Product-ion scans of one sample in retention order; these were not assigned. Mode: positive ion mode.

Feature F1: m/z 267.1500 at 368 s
91.052:5, 105.031:10, 109.098:4, 137.096:4, 145.015:4, 145.098:7, 149.057:9, 160.985:4, 163.023:9, 178.998:22, 197.007:34, 215.017:44, 245.066:4, 249.141:25, 250.143:5, 265.137:9, 265.255:11, 267.150:100

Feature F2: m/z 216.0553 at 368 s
56.964:4, 77.035:10, 95.046:16, 98.970:5, 105.032:86, 116.997:4, 121.025:4, 129.038:3, 130.999:5, 149.008:4, 160.986:22, 171.029:8, 178.997:61, 179.997:3, 183.028:5, 189.037:10, 197.007:100, 198.007:4

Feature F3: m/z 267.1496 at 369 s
105.031:10, 109.099:6, 119.000:3, 125.019:5, 149.057:7, 160.989:7, 161.094:4, 178.995:16, 195.097:3, 197.007:26, 215.017:32, 227.052:8, 249.140:14, 250.147:3, 265.135:11, 265.257:9, 267.150:100

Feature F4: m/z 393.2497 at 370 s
105.032:8, 134.094:13, 149.056:14, 243.081:9, 245.065:13, 247.078:14, 261.094:10, 277.098:7, 309.164:12, 337.196:9, 355.205:36, 356.211:8, 371.200:11, 373.215:61, 374.214:9, 391.233:43, 391.307:7, 393.250:100

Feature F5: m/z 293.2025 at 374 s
95.046:69, 105.030:21, 105.067:12, 121.062:14, 121.097:13, 149.093:16, 151.108:100, 174.986:17, 178.996:29, 197.008:28, 215.017:48, 215.055:18, 231.050:12, 247.076:16, 249.058:22, 285.059:14, 291.186:16, 293.204:64

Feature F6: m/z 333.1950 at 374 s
81.070:2, 95.083:3, 105.031:31, 105.067:3, 106.035:3, 123.113:2, 149.055:100, 150.060:10, 197.007:5, 215.018:9, 231.049:2, 233.065:3, 247.079:5, 249.055:5, 261.090:2, 285.060:3, 331.174:4, 333.197:9

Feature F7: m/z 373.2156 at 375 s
81.067:3, 105.031:19, 106.033:3, 149.056:100, 150.060:8, 192.997:3, 215.051:3, 231.048:7, 245.062:5, 249.057:27, 263.076:4, 267.070:3, 293.202:5, 329.190:4, 333.117:4, 371.178:5, 371.267:33, 373.218:3

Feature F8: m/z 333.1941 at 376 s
93.067:2, 105.031:39, 149.055:100, 150.059:10, 174.987:5, 178.997:5, 192.997:3, 197.008:4, 215.017:9, 215.054:3, 229.072:3, 231.046:2, 233.064:5, 247.081:8, 249.057:7, 267.047:2, 331.166:3, 333.194:11

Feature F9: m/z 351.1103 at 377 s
95.082:10, 105.032:9, 107.083:6, 121.097:6, 178.999:6, 215.016:9, 215.053:10, 229.070:9, 231.082:6, 233.062:12, 247.080:14, 249.057:8, 311.182:12, 331.171:7, 333.282:7, 349.161:8, 349.186:15, 351.109:100

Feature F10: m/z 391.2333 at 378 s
95.080:5, 109.098:8, 119.046:19, 135.110:5, 149.055:8, 163.069:10, 166.118:11, 215.054:8, 224.195:21, 247.079:6, 263.069:8, 301.083:6, 311.185:5, 329.191:6, 343.168:6, 371.203:6, 389.219:25, 391.233:100

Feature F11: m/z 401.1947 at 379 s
105.031:10, 149.055:12, 197.007:8, 215.018:14, 245.062:5, 247.079:5, 263.073:4, 271.063:12, 285.055:4, 289.077:5, 311.185:8, 329.192:10, 330.194:5, 345.133:28, 353.187:5, 399.258:7, 399.294:13, 401.194:100

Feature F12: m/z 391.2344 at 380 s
105.032:5, 119.046:8, 133.098:4, 135.078:5, 149.054:18, 163.071:21, 166.118:6, 197.006:5, 224.196:13, 233.069:4, 245.060:6, 307.139:4, 311.178:9, 329.191:7, 349.155:4, 387.146:4, 389.226:9, 391.234:100

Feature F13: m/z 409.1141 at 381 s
107.080:8, 123.078:6, 197.009:9, 209.066:17, 247.080:6, 311.181:12, 329.186:10, 337.199:7, 349.158:7, 351.116:7, 367.161:7, 405.149:13, 406.153:9, 407.137:20, 407.190:9, 407.232:25, 407.262:20, 409.114:100

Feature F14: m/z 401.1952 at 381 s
105.030:7, 149.056:6, 163.068:3, 178.997:4, 197.007:5, 209.063:4, 215.013:9, 245.062:5, 271.065:7, 289.073:10, 311.180:9, 312.184:4, 329.192:10, 345.134:38, 346.138:8, 399.261:4, 399.299:15, 401.194:100

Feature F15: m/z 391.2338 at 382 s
109.098:4, 119.045:5, 149.054:7, 163.071:16, 164.074:3, 166.119:4, 193.115:3, 209.063:3, 215.055:3, 224.197:5, 263.076:3, 311.182:4, 329.193:3, 343.163:3, 349.158:3, 387.143:6, 389.217:8, 391.234:100

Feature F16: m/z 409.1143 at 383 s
105.029:7, 163.068:10, 173.129:7, 209.062:13, 217.075:8, 233.060:9, 329.192:10, 365.152:19, 367.173:7, 369.130:7, 383.165:11, 387.141:11, 405.153:23, 406.244:7, 407.133:10, 407.226:30, 407.269:13, 409.114:100

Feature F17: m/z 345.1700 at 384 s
105.031:28, 119.084:2, 155.036:2, 158.978:2, 163.071:20, 164.074:3, 173.044:3, 176.995:2, 191.052:3, 209.063:8, 210.067:2, 215.038:5, 233.049:13, 234.062:2, 245.063:2, 289.109:39, 290.112:5, 345.170:100

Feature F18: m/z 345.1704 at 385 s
105.030:42, 106.034:5, 107.083:2, 121.061:3, 133.102:2, 163.071:36, 164.074:3, 191.053:3, 209.062:7, 210.965:3, 215.038:10, 228.971:4, 233.047:11, 289.110:40, 290.112:3, 343.183:3, 343.210:5, 345.170:100

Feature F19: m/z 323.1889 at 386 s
95.085:2, 109.001:14, 136.996:100, 155.006:14, 197.005:4, 211.069:3, 215.018:4, 321.196:2

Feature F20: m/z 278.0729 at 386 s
77.036:8, 100.989:10, 105.031:100, 106.034:7, 118.999:9, 137.009:7, 145.013:16, 149.056:40, 160.988:15, 163.023:25, 178.997:33, 181.034:23, 197.007:45, 208.130:7, 215.017:90, 216.016:7, 233.026:9, 267.046:11

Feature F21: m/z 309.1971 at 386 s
105.030:14, 107.083:4, 109.026:4, 123.040:4, 125.093:3, 135.077:4, 149.056:6, 151.106:3, 163.070:5, 165.086:100, 166.090:10, 179.100:11, 193.116:10, 197.006:6, 215.019:4, 263.193:5, 291.189:3, 307.303:3

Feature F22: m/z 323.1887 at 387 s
109.002:12, 136.996:100, 137.999:3, 155.006:14, 195.074:2, 211.066:3, 215.017:4, 223.066:2

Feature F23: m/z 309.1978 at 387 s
93.068:6, 105.029:24, 109.024:4, 125.092:4, 149.056:4, 151.107:7, 163.072:8, 165.087:100, 166.090:6, 179.100:29, 193.117:7, 197.006:6, 215.018:10, 263.194:7, 307.142:7, 307.213:6, 307.305:6, 309.195:5

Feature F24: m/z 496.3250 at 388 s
86.094:4, 104.104:26, 105.030:2, 105.107:2, 124.995:6, 149.056:5, 163.071:3, 184.068:100, 185.072:6, 233.075:2, 261.102:7, 313.266:5, 478.315:4, 493.303:3, 496.324:20

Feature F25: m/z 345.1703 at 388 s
105.030:83, 106.032:5, 133.097:5, 145.095:4, 155.065:6, 163.071:64, 163.109:5, 176.988:6, 197.011:4, 215.048:5, 227.058:4, 233.048:11, 235.027:20, 289.109:42, 291.088:22, 292.086:4, 345.171:100

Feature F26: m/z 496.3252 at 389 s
86.093:6, 104.104:22, 124.996:6, 184.068:100, 185.071:8, 258.101:4, 261.101:6, 313.266:5, 478.313:4, 493.264:3, 496.324:19

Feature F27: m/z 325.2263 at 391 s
98.982:45, 105.031:56, 107.082:7, 110.980:21, 136.996:23, 138.975:45, 145.097:12, 156.985:100, 160.987:9, 163.070:14, 178.999:14, 197.007:28, 213.046:12, 215.016:41, 223.073:12, 245.099:7, 323.139:8, 323.178:9

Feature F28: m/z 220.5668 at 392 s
56.965:2, 77.036:12, 95.046:18, 105.031:85, 106.035:3, 116.998:5, 147.980:3, 150.980:7, 160.986:14, 178.996:39, 180.000:2, 197.006:61, 198.010:5, 203.054:2, 214.969:3, 215.017:100, 216.019:7, 217.070:4

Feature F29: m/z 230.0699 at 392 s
77.037:8, 95.047:10, 105.031:69, 106.034:2, 116.998:4, 160.987:17, 178.997:35, 197.007:65, 198.011:3, 215.017:100, 216.019:5

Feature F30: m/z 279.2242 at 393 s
79.053:14, 81.068:58, 91.051:8, 93.068:17, 95.082:39, 105.031:26, 105.068:9, 107.081:13, 109.098:12, 116.998:9, 133.097:11, 147.112:8, 159.110:10, 160.988:14, 178.996:35, 197.006:90, 198.011:9, 215.017:100

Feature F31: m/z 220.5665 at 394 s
56.965:3, 77.036:10, 95.046:12, 105.031:85, 106.034:3, 116.995:3, 147.980:4, 150.981:7, 160.987:19, 178.996:49, 197.006:74, 198.011:5, 199.041:3, 202.010:3, 215.017:100, 216.019:8, 217.067:6, 219.011:3

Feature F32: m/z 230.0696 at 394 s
77.036:9, 95.046:8, 105.031:69, 106.035:3, 116.998:4, 160.987:15, 178.997:42, 179.998:2, 197.007:67, 198.011:3, 215.016:100, 216.022:5

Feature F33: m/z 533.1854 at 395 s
105.030:90, 106.034:8, 163.071:73, 164.074:10, 178.996:4, 197.007:6, 215.017:12, 301.101:3, 359.070:6, 362.118:76, 363.121:10, 399.100:11, 503.123:100, 504.125:32, 505.127:7, 521.133:12, 522.136:4, 531.343:8

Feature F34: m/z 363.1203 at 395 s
77.037:2, 95.045:4, 105.030:100, 106.034:10, 160.986:5, 163.071:34, 164.073:9, 178.997:10, 197.007:17, 198.010:2, 215.016:26, 233.026:2, 255.048:2, 359.069:2

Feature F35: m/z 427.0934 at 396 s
105.030:100, 106.034:10, 111.077:7, 149.092:7, 160.987:11, 163.070:46, 178.997:27, 197.007:48, 215.017:74, 233.022:7, 322.302:7, 359.070:7, 365.122:18, 399.101:15, 417.111:7, 419.165:9, 425.205:8, 427.094:49

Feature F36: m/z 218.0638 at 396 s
56.966:4, 77.036:6, 95.046:12, 105.030:63, 106.034:5, 116.998:4, 150.980:5, 160.987:15, 161.991:3, 173.099:3, 178.997:27, 180.002:4, 197.007:54, 198.009:3, 215.017:100

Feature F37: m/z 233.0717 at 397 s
77.035:6, 95.047:11, 105.031:69, 106.034:4, 116.998:3, 160.987:18, 178.997:36, 197.006:49, 198.007:6, 215.017:100, 216.020:11, 217.018:3

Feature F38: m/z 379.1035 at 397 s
105.030:62, 106.035:5, 149.056:3, 163.070:100, 164.074:11, 245.065:3, 263.077:3, 335.176:3, 337.194:5, 353.193:2, 377.219:4, 377.258:2, 379.107:4

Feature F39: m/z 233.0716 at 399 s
77.037:5, 95.045:5, 98.985:4, 105.031:57, 131.002:5, 155.036:5, 160.987:7, 178.996:31, 180.000:5, 197.007:62, 198.011:9, 203.050:5, 215.016:100, 216.019:6

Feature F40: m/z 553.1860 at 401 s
105.030:12, 149.055:100, 150.058:10, 163.071:5, 193.079:5, 333.084:13, 553.186:63

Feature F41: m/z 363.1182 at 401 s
77.036:3, 95.046:4, 105.030:100, 106.033:14, 160.986:5, 163.070:45, 164.074:12, 178.996:11, 197.006:17, 215.015:27, 216.018:2, 243.092:7

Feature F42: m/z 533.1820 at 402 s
105.030:93, 106.033:8, 163.070:100, 164.073:13, 178.996:5, 197.006:9, 215.015:14, 301.099:30, 362.116:87, 363.118:11, 381.087:15, 399.098:49, 400.102:11, 503.120:90, 504.123:28, 505.126:6, 521.129:31, 522.133:10

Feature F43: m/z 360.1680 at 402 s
95.046:3, 105.030:100, 106.033:7, 160.986:4, 163.070:85, 164.074:7, 178.996:8, 197.006:13, 215.015:20

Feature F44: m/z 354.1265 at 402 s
95.045:2, 105.030:100, 106.033:5, 163.070:31, 164.072:3, 181.028:4, 199.039:11, 200.041:3, 201.035:2, 215.016:2, 239.069:4, 281.093:3, 303.062:5, 304.063:3, 325.084:2, 343.091:3

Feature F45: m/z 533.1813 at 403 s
105.030:96, 106.033:9, 163.070:100, 164.073:12, 178.995:6, 197.005:9, 215.015:13, 301.099:28, 362.115:83, 363.117:11, 381.087:15, 399.097:48, 400.101:12, 503.119:93, 504.123:29, 505.124:5, 521.129:30, 522.132:9

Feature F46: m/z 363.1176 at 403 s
77.035:3, 95.045:4, 105.030:100, 106.033:12, 160.986:5, 163.070:46, 164.073:14, 178.995:12, 197.005:21, 215.015:30, 216.019:2, 243.090:7

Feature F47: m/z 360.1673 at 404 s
95.046:2, 105.030:100, 106.033:7, 160.986:3, 163.070:87, 164.073:9, 178.996:8, 197.005:12, 215.015:19

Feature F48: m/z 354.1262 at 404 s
77.034:2, 95.045:5, 105.030:100, 106.034:7, 145.060:2, 163.070:42, 164.074:3, 181.029:3, 199.038:12, 239.066:4, 303.063:5, 325.079:2, 343.089:2

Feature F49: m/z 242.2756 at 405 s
77.035:5, 95.046:10, 105.030:81, 106.033:5, 116.995:4, 150.977:4, 160.984:16, 168.988:2, 178.995:38, 179.997:6, 197.005:70, 198.009:9, 215.015:100, 216.019:10, 219.007:3, 233.023:3, 239.023:3, 242.274:5

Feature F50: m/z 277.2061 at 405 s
79.050:7, 81.029:16, 81.067:11, 93.067:8, 95.044:7, 95.083:7, 105.028:7, 105.067:9, 109.096:9, 119.082:8, 121.098:7, 133.096:12, 160.985:12, 165.121:7, 178.996:39, 197.005:54, 215.015:100, 277.206:11

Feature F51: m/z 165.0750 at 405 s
77.036:24, 95.045:31, 96.049:2, 105.031:100, 106.034:9

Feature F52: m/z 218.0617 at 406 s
77.036:15, 95.045:17, 105.030:85, 106.033:7, 116.998:10, 150.978:6, 160.985:18, 168.987:7, 178.960:4, 178.995:32, 197.005:81, 215.015:100, 216.018:7

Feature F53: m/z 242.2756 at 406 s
77.036:9, 95.045:12, 98.982:5, 105.030:79, 106.034:8, 150.978:6, 160.986:18, 161.986:3, 163.070:7, 178.996:46, 179.997:7, 197.005:69, 198.009:5, 215.015:100, 216.017:8, 233.026:8, 239.024:5, 242.276:12

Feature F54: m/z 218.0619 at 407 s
77.036:11, 95.045:13, 105.029:74, 106.034:5, 116.996:9, 150.978:5, 160.987:16, 161.988:3, 165.988:3, 168.988:4, 178.995:34, 179.997:4, 181.011:4, 197.005:54, 198.008:3, 215.015:100, 216.021:6

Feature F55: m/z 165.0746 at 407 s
77.036:23, 95.045:28, 96.049:2, 105.031:100, 106.034:10

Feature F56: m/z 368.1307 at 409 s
105.030:11, 163.069:4, 243.092:6, 244.094:6, 365.122:24, 366.125:100

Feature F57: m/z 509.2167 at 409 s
105.029:94, 106.033:7, 163.069:100, 164.073:13, 178.996:7, 197.005:9, 209.059:6, 215.015:15, 301.098:34, 319.036:9, 362.115:98, 363.118:9, 381.084:12, 399.096:57, 400.099:14, 503.119:87, 504.121:29, 507.278:10

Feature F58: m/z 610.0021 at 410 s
89.056:6, 121.060:4, 133.081:10, 144.072:5, 166.084:3, 177.106:6, 247.196:6, 267.146:3, 291.222:3, 363.163:2, 365.124:2, 407.188:5, 451.213:6, 495.237:4, 606.402:3, 607.995:30, 608.330:27, 610.001:100

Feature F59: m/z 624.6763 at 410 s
89.056:6, 121.060:3, 133.081:9, 144.072:5, 166.085:4, 177.105:6, 247.196:6, 291.222:3, 407.188:6, 451.212:6, 495.237:5, 539.984:6, 557.994:3, 622.004:70, 622.371:3, 622.670:27, 623.005:37, 624.676:100

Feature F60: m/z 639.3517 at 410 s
89.056:6, 133.081:8, 144.072:6, 166.085:4, 177.106:6, 188.097:3, 247.197:6, 291.221:3, 337.192:7, 338.196:6, 355.203:3, 365.123:3, 407.189:5, 451.213:6, 495.235:4, 637.346:21, 637.679:19, 639.352:100

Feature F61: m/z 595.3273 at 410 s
89.056:5, 121.060:3, 133.081:8, 144.072:4, 166.085:3, 177.106:6, 180.094:5, 247.196:4, 291.221:3, 301.143:14, 302.145:3, 363.164:2, 407.189:5, 451.213:6, 495.237:4, 593.320:31, 593.655:29, 595.326:100

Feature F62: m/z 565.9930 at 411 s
89.058:8, 121.064:4, 133.085:10, 144.076:5, 147.079:2, 166.089:3, 177.110:6, 247.203:6, 291.230:3, 363.173:3, 407.200:7, 451.225:7, 452.228:2, 495.252:5, 563.398:3, 563.986:49, 564.320:45, 565.992:100

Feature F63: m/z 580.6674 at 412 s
89.058:7, 121.063:4, 133.084:10, 144.076:5, 166.089:3, 177.111:6, 188.102:2, 247.203:5, 291.230:3, 363.174:2, 407.200:6, 451.225:7, 495.252:4, 578.362:3, 578.662:43, 578.860:2, 578.996:37, 580.667:100

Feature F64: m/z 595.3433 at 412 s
89.058:6, 121.063:3, 133.084:9, 144.076:5, 166.090:3, 177.111:6, 221.136:2, 247.204:5, 291.229:3, 301.152:3, 363.174:2, 407.200:6, 451.225:6, 495.250:4, 592.343:2, 593.337:29, 593.671:29, 595.344:100

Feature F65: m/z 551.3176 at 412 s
89.058:8, 121.063:6, 133.085:10, 144.077:4, 147.079:3, 177.110:6, 247.204:6, 251.079:3, 277.094:2, 291.229:3, 363.175:3, 407.199:6, 451.225:8, 495.250:5, 549.311:67, 549.646:55, 551.317:100

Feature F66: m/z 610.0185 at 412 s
89.059:5, 121.063:4, 133.085:12, 144.076:6, 166.089:4, 177.110:7, 247.204:6, 291.230:3, 363.173:2, 407.199:6, 451.226:7, 495.250:5, 539.277:2, 606.418:8, 607.424:6, 608.013:33, 608.346:29, 610.018:100

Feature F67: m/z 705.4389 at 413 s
89.062:2, 121.067:1, 133.089:4, 144.080:2, 166.095:2, 177.117:2, 188.108:1, 247.212:3, 291.239:2, 365.145:3, 407.213:1, 451.240:2, 495.266:1, 702.429:6, 702.932:5, 703.434:2, 703.937:1, 705.438:100

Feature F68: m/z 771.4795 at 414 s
89.062:3, 121.068:1, 133.089:5, 144.081:3, 166.095:2, 177.116:3, 188.108:1, 210.124:1, 221.144:1, 247.211:3, 291.238:3, 407.213:2, 451.240:2, 495.267:2, 768.470:5, 768.975:5, 769.485:3, 771.479:100

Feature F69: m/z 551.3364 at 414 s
89.062:8, 121.067:5, 133.089:11, 144.080:4, 147.083:2, 166.094:3, 177.116:7, 247.211:6, 251.087:2, 277.101:3, 291.238:3, 407.213:6, 451.240:7, 495.268:5, 548.336:3, 549.329:64, 549.663:54, 551.336:100

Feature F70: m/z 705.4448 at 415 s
89.062:2, 121.069:1, 133.091:4, 144.082:2, 166.096:2, 177.118:2, 188.110:1, 247.214:3, 291.241:2, 365.147:1, 407.216:2, 451.245:2, 495.272:1, 702.435:6, 702.938:5, 703.439:3, 703.941:1, 705.445:100

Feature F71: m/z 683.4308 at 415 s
89.062:2, 121.068:1, 133.090:4, 144.082:2, 166.096:1, 177.118:2, 188.109:1, 221.145:1, 247.214:3, 291.241:2, 407.217:2, 451.244:2, 495.270:1, 680.421:7, 680.923:6, 681.426:3, 681.927:1, 683.431:100

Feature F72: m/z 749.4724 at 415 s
89.062:2, 121.069:1, 133.090:5, 144.082:3, 166.096:2, 177.118:3, 188.110:1, 221.146:1, 247.214:3, 291.242:3, 359.306:3, 407.217:2, 451.244:2, 495.272:1, 746.462:5, 746.967:5, 747.469:3, 749.472:100

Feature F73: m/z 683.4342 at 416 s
89.063:2, 121.069:1, 133.091:4, 144.083:2, 147.086:1, 166.097:2, 177.119:2, 188.111:1, 247.215:3, 291.243:2, 407.218:1, 451.246:2, 495.274:1, 680.425:7, 680.927:5, 681.430:3, 681.929:1, 683.434:100

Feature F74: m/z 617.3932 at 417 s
89.063:2, 121.069:2, 133.091:3, 144.083:1, 165.097:1, 166.097:1, 177.119:2, 188.111:1, 247.215:3, 291.242:2, 407.218:1, 451.246:2, 495.273:1, 614.383:9, 614.885:6, 615.387:3, 615.890:1, 617.392:100

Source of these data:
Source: Homo sapiens
MS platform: impact
Extract: methanol-water (1:1)
Material: feces
Clinical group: healthy
Method: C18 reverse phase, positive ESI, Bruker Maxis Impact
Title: SEED Grants - - Fecal
MassIVE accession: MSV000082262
